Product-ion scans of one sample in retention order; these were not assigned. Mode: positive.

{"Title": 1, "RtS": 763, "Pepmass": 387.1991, "peakList": [[387.1984,100],[385.2660,58],[385.1984,15],[342.7670,12],[342.1984,12],[339.3396,9],[315.2310,8],[305.3159,9],[208.9115,10],[184.8871,10],[173.1323,7],[151.1080,8],[82.9439,13],[80.9481,8]]}

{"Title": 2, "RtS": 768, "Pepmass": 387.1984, "peakList": [[387.1991,100],[385.2614,49],[385.2103,21],[344.9481,10],[341.1900,33],[339.3531,23],[338.3429,10],[322.3258,8],[184.9929,11],[184.8938,16],[168.0776,10],[139.1170,11],[82.9447,9],[80.9484,9]]}

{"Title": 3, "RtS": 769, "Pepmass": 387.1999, "peakList": [[387.1997,100],[385.4189,13],[385.2988,24],[385.2607,71],[339.3430,18],[333.1477,9],[330.9036,16],[272.7970,14],[218.8523,8],[217.0768,14],[190.9082,13],[150.1371,9],[90.9760,9],[80.9445,28]]}

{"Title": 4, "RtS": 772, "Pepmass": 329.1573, "peakList": [[329.1622,100],[308.0666,12],[290.8222,11],[280.9091,12],[264.8880,11],[263.8719,10],[262.9085,12],[235.9036,10],[211.9698,14],[209.9142,10],[189.9537,11],[175.0361,10],[158.9181,12],[147.0663,11]]}

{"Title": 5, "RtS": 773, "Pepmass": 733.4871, "peakList": [[733.4901,100],[731.5119,8],[731.0027,7],[730.4862,3],[730.1577,4],[711.5013,3],[710.9915,3],[710.9191,2],[710.4864,6],[681.9631,2],[307.8664,2],[264.1846,2],[244.1751,3],[115.0761,4]]}

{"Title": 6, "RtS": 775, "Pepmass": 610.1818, "peakList": [[610.1819,100],[419.9787,8],[373.0807,10],[357.0644,8],[356.0757,19],[355.0701,67],[299.0614,29],[285.0088,22],[267.1954,6],[240.0954,6],[239.0918,10],[225.0438,9],[167.0563,21],[90.9757,6]]}

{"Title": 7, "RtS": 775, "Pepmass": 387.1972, "peakList": [[387.1956,100],[385.3497,15],[385.2647,33],[369.2131,18],[352.7949,12],[341.2034,12],[338.0970,10],[329.1425,13],[283.1659,17],[232.0857,10],[201.1493,11],[190.9013,14],[132.9879,13],[80.9465,31]]}

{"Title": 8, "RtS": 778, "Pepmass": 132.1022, "peakList": [[132.0996,79],[121.9680,69],[121.0222,14],[120.0267,28],[112.0240,27],[97.0102,100],[92.9492,18],[89.0043,27],[86.0946,82]]}

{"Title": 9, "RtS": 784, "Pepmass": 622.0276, "peakList": [[622.0347,100],[620.3661,12],[619.3669,22],[558.0170,10],[540.0034,5],[515.3264,4],[461.6872,4],[393.9547,4],[346.8012,4],[287.9461,4],[284.8305,4],[245.9315,5],[208.9272,4],[184.8910,5]]}

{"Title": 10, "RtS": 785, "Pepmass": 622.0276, "peakList": [[622.0305,100],[620.3943,5],[620.3684,4],[619.3655,15],[618.8466,3],[573.3666,4],[540.0070,8],[505.7354,4],[477.9923,5],[351.9526,5],[331.9554,5],[289.9430,4],[287.9487,4],[265.9434,4]]}

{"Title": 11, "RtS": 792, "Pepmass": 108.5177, "peakList": [[106.0171,73],[97.0128,100],[88.0046,88]]}

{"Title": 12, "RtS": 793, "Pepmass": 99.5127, "peakList": [[98.0100,24],[97.0091,100],[93.9536,7],[89.0005,6],[88.0041,33]]}

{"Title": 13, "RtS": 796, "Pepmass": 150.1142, "peakList": [[150.1112,100],[147.9779,7],[144.9794,13],[142.9562,5],[140.9530,26],[132.1018,21],[130.9321,4],[128.9634,6],[126.9716,12],[116.9724,7],[105.0306,6]]}

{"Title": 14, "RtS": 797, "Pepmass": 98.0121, "peakList": [[98.0126,65],[88.0048,100],[74.9369,33]]}

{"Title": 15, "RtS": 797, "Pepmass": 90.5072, "peakList": [[88.0215,41],[88.0054,100],[78.9978,15]]}

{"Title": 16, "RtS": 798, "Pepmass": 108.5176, "peakList": [[106.0150,28],[105.9874,27],[105.0154,29],[100.0206,14],[98.0131,42],[97.0094,99],[96.0089,100],[95.0099,26],[89.0098,40],[88.0026,24],[87.0062,27],[77.9985,27]]}

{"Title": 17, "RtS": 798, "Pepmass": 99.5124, "peakList": [[98.0072,41],[97.0097,100],[95.9914,8],[89.0006,17],[88.0037,72],[87.0028,19],[76.9305,5]]}

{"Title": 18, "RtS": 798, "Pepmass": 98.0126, "peakList": [[96.0093,45],[88.0044,83],[87.0038,100],[86.0072,15]]}

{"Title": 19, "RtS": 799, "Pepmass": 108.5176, "peakList": [[106.0135,14],[105.0153,14],[100.8996,4],[99.9476,4],[98.0138,100],[97.0091,28],[96.0083,77],[95.0106,8],[87.0044,75],[86.0052,14],[82.9987,7]]}

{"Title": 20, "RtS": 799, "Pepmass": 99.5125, "peakList": [[98.0081,29],[97.0098,100],[96.0086,16],[90.9475,6],[90.0045,6],[89.9518,4],[89.0056,6],[88.1008,5],[88.0391,5],[88.0037,25],[87.9056,6],[87.0033,44],[78.9988,8]]}

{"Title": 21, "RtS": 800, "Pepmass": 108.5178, "peakList": [[106.0107,8],[105.0168,21],[104.0159,8],[100.0201,7],[99.9480,6],[98.0137,62],[97.9597,8],[96.9787,6],[96.0086,100],[95.8541,6],[95.0103,14],[87.0061,50],[78.9979,6],[78.0000,22]]}

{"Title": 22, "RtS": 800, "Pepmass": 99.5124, "peakList": [[97.0090,81],[96.0094,100],[92.9462,10],[90.9464,13],[88.0031,32],[87.0025,39],[83.9954,8]]}

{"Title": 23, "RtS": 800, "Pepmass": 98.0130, "peakList": [[98.0145,42],[96.0088,64],[95.0007,11],[93.0008,10],[88.0042,52],[87.0058,100],[86.0059,11]]}

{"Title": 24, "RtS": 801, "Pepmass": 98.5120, "peakList": [[97.0102,35],[96.0087,57],[90.9454,3],[90.8608,4],[89.9502,3],[88.9521,4],[88.0042,9],[87.0316,3],[87.0032,100],[86.9486,4],[86.0075,4],[82.9953,5],[78.9996,3],[77.9975,9]]}

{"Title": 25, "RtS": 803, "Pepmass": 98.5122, "peakList": [[97.0100,90],[96.0089,100],[93.0068,10],[87.0045,92],[86.0081,7]]}

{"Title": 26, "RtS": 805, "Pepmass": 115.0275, "peakList": [[110.9568,17],[108.9579,18],[106.0085,29],[105.0113,29],[104.9535,41],[103.0141,24],[100.9429,37],[100.0103,40],[97.9562,24],[91.9616,14],[90.9466,100],[77.9405,11],[75.9329,21],[74.9380,16]]}

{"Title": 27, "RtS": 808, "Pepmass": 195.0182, "peakList": [[190.9914,30],[187.8867,34],[172.9760,100],[171.9414,32],[170.9789,64],[153.1423,39],[152.9714,36],[149.9642,28],[149.9282,32],[146.9944,38],[136.0421,78],[135.0417,80],[131.0101,32],[117.9951,32]]}

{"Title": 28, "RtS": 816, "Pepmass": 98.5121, "peakList": [[96.0096,100],[92.9473,7],[90.9478,17],[87.0047,54],[86.0115,10]]}

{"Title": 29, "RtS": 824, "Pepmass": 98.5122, "peakList": [[96.0080,43],[95.0099,15],[90.9470,24],[88.0214,7],[87.0041,100],[86.0028,9]]}

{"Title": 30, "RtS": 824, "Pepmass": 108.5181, "peakList": [[106.9099,7],[99.0098,12],[96.0095,66],[95.0123,45],[94.0139,14],[90.9479,9],[87.0050,100],[86.9697,6],[79.0210,12]]}

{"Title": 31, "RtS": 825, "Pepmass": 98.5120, "peakList": [[96.0101,100],[95.0118,10],[93.1204,9],[90.9481,5],[87.0044,98],[77.9987,9]]}

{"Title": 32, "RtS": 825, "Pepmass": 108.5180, "peakList": [[105.0230,13],[98.0132,4],[96.0101,43],[95.0308,6],[93.0225,7],[87.0035,100],[77.9992,8]]}

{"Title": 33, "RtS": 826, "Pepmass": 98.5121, "peakList": [[97.0079,11],[96.0091,100],[90.9482,15],[88.0265,14],[88.0051,16],[87.0053,74],[86.0048,13]]}

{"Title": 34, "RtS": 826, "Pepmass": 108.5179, "peakList": [[106.0270,16],[105.0166,11],[96.0085,100],[90.9516,13],[87.0025,71]]}

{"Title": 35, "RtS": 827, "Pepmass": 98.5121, "peakList": [[96.0100,100],[90.9503,10],[90.0041,7],[87.0042,60],[85.9997,6],[82.9958,16],[77.9983,6]]}

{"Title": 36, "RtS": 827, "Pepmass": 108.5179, "peakList": [[105.0160,8],[99.9471,6],[99.0182,9],[98.0120,25],[96.0088,66],[95.0117,9],[87.0044,100],[82.9914,12],[77.0042,18]]}

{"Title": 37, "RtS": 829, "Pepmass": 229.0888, "peakList": [[229.0853,78],[205.9669,16],[204.9669,59],[194.0140,15],[187.0414,23],[186.9600,100],[181.9521,72],[175.0399,29],[164.9433,15],[163.9385,34],[159.9688,21],[152.9680,13],[128.9510,17],[114.9717,22]]}

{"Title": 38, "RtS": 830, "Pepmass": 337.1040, "peakList": [[337.1079,100],[315.8821,11],[289.9576,9],[285.9120,10],[282.9594,14],[262.8493,16],[250.9536,19],[246.9859,10],[232.0227,15],[227.9025,11],[204.9941,11],[167.0248,10],[89.0600,13],[85.0321,12]]}

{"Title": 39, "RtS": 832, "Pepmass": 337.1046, "peakList": [[337.1054,100],[312.8953,11],[293.9258,21],[245.9839,11],[232.9642,14],[209.0232,11],[202.9239,20],[192.8915,12],[183.9456,14],[169.0210,12],[167.0108,14],[160.8831,13],[149.0117,16],[109.1035,11]]}

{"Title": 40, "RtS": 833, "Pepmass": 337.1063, "peakList": [[337.1071,100],[328.9148,16],[324.1934,12],[307.0237,11],[304.0926,9],[263.0184,12],[223.1728,10],[219.1017,9],[212.9635,11],[212.0170,10],[199.0482,9],[187.0225,17],[149.0130,23],[131.0077,13]]}

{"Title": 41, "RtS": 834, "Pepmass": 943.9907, "peakList": [[943.9901,100],[921.9896,12],[839.2288,18],[831.1058,11],[820.7349,11],[787.3208,12],[774.3923,11],[745.6967,22],[679.7552,14],[632.5912,10],[574.8629,10],[573.3961,12],[339.2007,11],[112.0754,10]]}

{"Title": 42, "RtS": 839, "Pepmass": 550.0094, "peakList": [[538.5053,23],[536.9685,9],[527.4961,27],[526.9918,100],[526.9459,18],[526.5212,28],[526.4026,11],[525.9995,24],[501.3377,9],[247.9284,11],[244.8990,9],[175.9884,11],[133.9718,10],[115.9589,11]]}

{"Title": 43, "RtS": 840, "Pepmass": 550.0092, "peakList": [[538.4998,13],[537.4924,13],[527.9875,15],[527.4865,28],[526.9924,100],[526.9339,12],[526.5084,27],[514.2880,9],[490.3434,10],[466.9460,9],[452.2086,9],[320.9150,11],[133.9680,23],[115.9588,48]]}

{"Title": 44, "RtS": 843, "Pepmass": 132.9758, "peakList": [[126.9975,9],[122.0177,8],[114.9658,15],[113.9640,100],[112.0298,41],[97.9661,7],[93.0204,18],[90.9016,9],[80.9934,9]]}

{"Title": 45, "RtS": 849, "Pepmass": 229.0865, "peakList": [[229.0889,100],[207.9874,18],[205.9764,14],[204.9713,64],[204.9486,15],[186.9572,57],[186.9339,11],[181.9505,42],[175.0406,14],[163.9398,40],[147.0448,17],[128.9529,33],[114.9722,34],[83.0847,11]]}

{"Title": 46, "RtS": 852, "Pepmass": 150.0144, "peakList": [[150.0142,100],[140.9526,18],[132.1004,37],[131.9497,29],[131.9144,39],[123.9667,25],[113.9624,35],[108.9685,44],[102.0545,24],[96.0501,38],[78.0499,53]]}

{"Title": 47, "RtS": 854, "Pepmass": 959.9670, "peakList": [[959.9632,100],[957.9929,33],[957.8912,13],[945.0051,10],[921.9957,13],[850.1000,12],[815.3402,11],[718.7987,10],[651.7727,16],[644.7635,9],[624.7579,12],[482.9293,12],[453.1148,12],[368.3627,10]]}

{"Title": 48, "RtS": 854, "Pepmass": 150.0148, "peakList": [[150.0159,100],[144.9816,33],[144.9610,23],[139.9805,24],[135.1068,28],[132.0923,28],[131.9891,28],[128.0258,28],[126.9747,36],[114.9602,23],[105.0164,30],[90.9499,33],[90.9035,28],[88.0709,24]]}

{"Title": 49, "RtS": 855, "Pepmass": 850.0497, "peakList": [[810.0148,7],[809.0180,13],[807.9930,100],[807.9089,6],[675.9933,10],[634.1107,9],[626.0091,6],[487.8165,6],[452.7387,6],[451.9311,7],[429.8293,6],[371.6644,7],[359.9511,9],[135.0026,6]]}

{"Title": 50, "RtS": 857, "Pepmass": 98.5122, "peakList": [[96.0079,71],[95.0097,10],[88.9534,7],[87.0041,100],[86.0078,22],[77.9993,5]]}

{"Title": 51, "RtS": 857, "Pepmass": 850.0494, "peakList": [[850.0468,71],[809.0006,39],[807.9957,100],[733.4079,8],[693.9877,8],[687.0228,9],[675.9836,16],[653.7919,10],[635.9742,13],[629.2668,9],[563.9662,10],[481.6665,9],[340.6828,11],[245.9441,14]]}

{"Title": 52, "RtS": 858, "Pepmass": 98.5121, "peakList": [[96.9120,12],[96.0103,100],[88.0028,12],[87.0031,48],[77.9990,13]]}

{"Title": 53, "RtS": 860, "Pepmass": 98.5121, "peakList": [[96.0098,100],[95.0142,15],[92.9804,28],[90.9470,28],[87.0032,49],[86.0059,22]]}

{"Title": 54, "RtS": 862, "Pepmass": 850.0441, "peakList": [[850.0421,31],[808.9990,23],[808.0024,100],[807.4874,6],[738.1007,7],[681.4833,6],[675.9886,7],[655.9731,8],[563.9704,11],[530.7915,7],[359.9486,9],[349.7891,8],[338.8665,7],[271.9450,6]]}

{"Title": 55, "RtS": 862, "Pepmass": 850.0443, "peakList": [[850.0497,32],[809.0252,16],[808.0021,100],[804.6782,4],[701.3488,5],[695.8235,4],[692.9543,4],[675.9763,6],[640.6357,5],[584.6953,4],[543.9598,5],[481.6615,5],[350.9276,4],[199.0071,5]]}

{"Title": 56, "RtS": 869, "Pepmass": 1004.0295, "peakList": [[944.9891,19],[944.0042,100],[922.0047,17],[904.4398,11],[852.7891,13],[821.3760,13],[760.1436,14],[758.1636,10],[646.7317,11],[582.3466,10],[571.9225,11],[537.7064,12],[504.8003,11],[115.0378,11]]}

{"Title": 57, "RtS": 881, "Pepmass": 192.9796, "peakList": [[192.9783,100],[170.0413,12],[168.9780,9],[164.9819,67],[164.9596,9],[150.0174,12],[146.9774,6],[133.0861,9],[123.9628,7],[119.9530,10],[118.9419,7],[116.9565,12],[99.0024,8],[97.1111,8]]}

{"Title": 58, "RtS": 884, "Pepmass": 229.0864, "peakList": [[229.0879,100],[209.0610,11],[204.9939,10],[204.9712,28],[189.9865,11],[186.9769,14],[184.0771,11],[183.0595,20],[175.0408,18],[173.0403,12],[166.0184,14],[163.9268,10],[163.0412,10],[113.9691,16]]}

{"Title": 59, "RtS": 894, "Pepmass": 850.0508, "peakList": [[850.0474,35],[809.0104,20],[808.0012,100],[807.8770,8],[737.2489,5],[675.9816,7],[563.9504,5],[543.9574,6],[486.8126,5],[411.9585,4],[393.4646,5],[233.9804,4],[155.9840,5],[153.0533,7]]}

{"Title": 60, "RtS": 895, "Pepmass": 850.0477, "peakList": [[810.0093,6],[809.0013,17],[808.0051,100],[807.9274,7],[721.9948,3],[695.9769,4],[675.9877,11],[611.8094,3],[523.1286,4],[368.9842,3],[319.9342,5],[245.9140,4],[227.9331,4],[115.0352,8]]}

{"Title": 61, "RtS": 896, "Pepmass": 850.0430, "peakList": [[850.0446,23],[809.0115,17],[807.9999,100],[807.9301,6],[740.2719,7],[675.9807,9],[653.7877,9],[619.8293,5],[609.8863,6],[563.9665,7],[552.2729,6],[441.8658,7],[193.9978,8],[115.0272,6]]}

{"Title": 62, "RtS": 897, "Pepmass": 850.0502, "peakList": [[850.0483,89],[810.0001,12],[808.0028,100],[693.9976,16],[675.9930,17],[583.9675,11],[543.9586,14],[471.9531,11],[431.9503,13],[339.9454,9],[299.9254,12],[256.9619,10],[232.9241,9],[92.0304,10]]}

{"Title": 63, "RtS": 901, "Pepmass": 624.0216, "peakList": [[622.0293,100],[475.9899,4],[393.9707,6],[331.9541,5],[329.9565,7],[289.9395,5],[274.9310,5],[269.9366,6],[254.9268,5],[247.9354,7],[245.9368,11],[244.9289,4],[243.9389,4],[212.9136,10]]}

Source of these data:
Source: Mus musculus
Instrument: maXis
Material: liver
Project: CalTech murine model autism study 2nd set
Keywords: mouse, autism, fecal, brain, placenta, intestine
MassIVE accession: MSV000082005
